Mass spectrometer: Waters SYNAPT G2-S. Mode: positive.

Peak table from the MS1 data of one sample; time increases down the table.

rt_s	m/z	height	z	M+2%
650	271.188	7.0e2	-	-
650	175.124	3.9e2	-	-
650	135.003	3.4e2	-	-
650	766.748	2.6e2	-	-
650	294.940	2.4e2	-	-
650	639.258	2.3e2	-	-
650	166.112	2.2e2	-	-
655	817.666	5.3e2	-	-
655	558.093	3.2e2	-	-
655	399.100	2.9e2	-	-
655	417.114	2.8e2	-	-
655	656.794	2.6e2	-	-
655	181.095	2.5e2	-	-
655	286.952	2.4e2	-	-
659	441.296	2.2e3	1	-
659	245.100	1.0e3	-	-
659	367.151	6.9e2	-	-
659	383.126	6.5e2	-	-
659	139.098	5.3e2	-	-
659	302.079	4.2e2	-	-
659	244.923	3.6e2	-	-
659	178.160	3.1e2	-	-
659	124.076	3.0e2	-	-
659	740.751	2.6e2	-	-
659	359.204	2.4e2	-	-
659	141.103	2.4e2	-	-
659	166.951	2.3e2	-	-
659	769.326	2.1e2	-	-
659	606.776	2.1e2	-	-
662	174.128	1.2e3	-	-
662	230.142	9.4e2	-	-
662	290.076	7.4e2	-	-
662	672.766	4.1e2	-	-
662	509.198	3.9e2	-	-
662	241.177	3.3e2	-	-
662	705.508	3.1e2	-	-
662	343.171	2.7e2	-	-
662	303.108	2.2e2	-	-
662	683.283	2.2e2	-	-
662	536.794	1.8e2	-	-
667	165.139	3.7e2	-	-
667	403.361	2.5e2	-	-
667	420.885	2.4e2	-	-
667	204.150	1.9e2	-	-
667	360.361	1.8e2	-	-
670	478.837	9.5e2	-	-
670	271.152	7.7e2	-	-
670	289.069	6.9e2	-	-
670	382.316	6.2e2	-	-
670	787.581	4.0e2	-	-
670	121.077	2.5e2	-	-
670	642.818	2.5e2	-	-
670	349.182	1.6e2	-	-
675	175.133	6.4e2	-	-
675	303.103	3.3e2	-	-
675	471.288	3.3e2	-	-
675	355.285	3.1e2	-	-
675	448.888	2.8e2	-	-
675	177.138	2.5e2	-	-
675	756.726	2.0e2	-	-
678	702.411	3.0e3	-	-
678	663.454	1.8e3	-	-
678	176.119	7.1e2	-	-
678	151.123	5.6e2	-	-
678	152.082	4.1e2	-	-
678	166.085	3.6e2	-	-
678	173.108	3.1e2	-	-
678	614.801	2.9e2	-	-
678	316.182	2.2e2	-	-
683	333.094	1.2e3	-	-
683	164.118	6.8e2	-	-
683	108.081	5.0e2	-	-
683	425.131	3.5e2	-	-
683	593.219	3.0e2	-	-
683	380.902	2.7e2	-	-
683	218.129	2.6e2	-	-
683	444.243	2.6e2	-	-
687	215.089	7.3e2	-	-
687	236.169	5.9e2	-	-
687	337.105	5.8e2	-	-
687	333.152	5.4e2	-	-
687	817.657	4.4e2	1	-
687	402.360	3.5e2	-	-
687	241.176	3.2e2	-	-
687	259.153	2.7e2	-	-
687	180.081	2.2e2	-	-
687	353.097	1.9e2	-	-
690	357.147	9.6e2	-	-
690	845.691	4.5e2	-	-
690	350.256	3.1e2	-	-
690	153.067	2.7e2	-	-
690	438.855	2.6e2	-	-
690	207.124	2.5e2	-	-
690	169.135	2.3e2	-	-
690	182.129	2.3e2	-	-
690	454.830	2.3e2	-	-
690	445.168	2.2e2	-	-
690	788.590	2.0e2	-	-
690	725.296	1.9e2	-	-
690	329.210	1.8e2	-	-
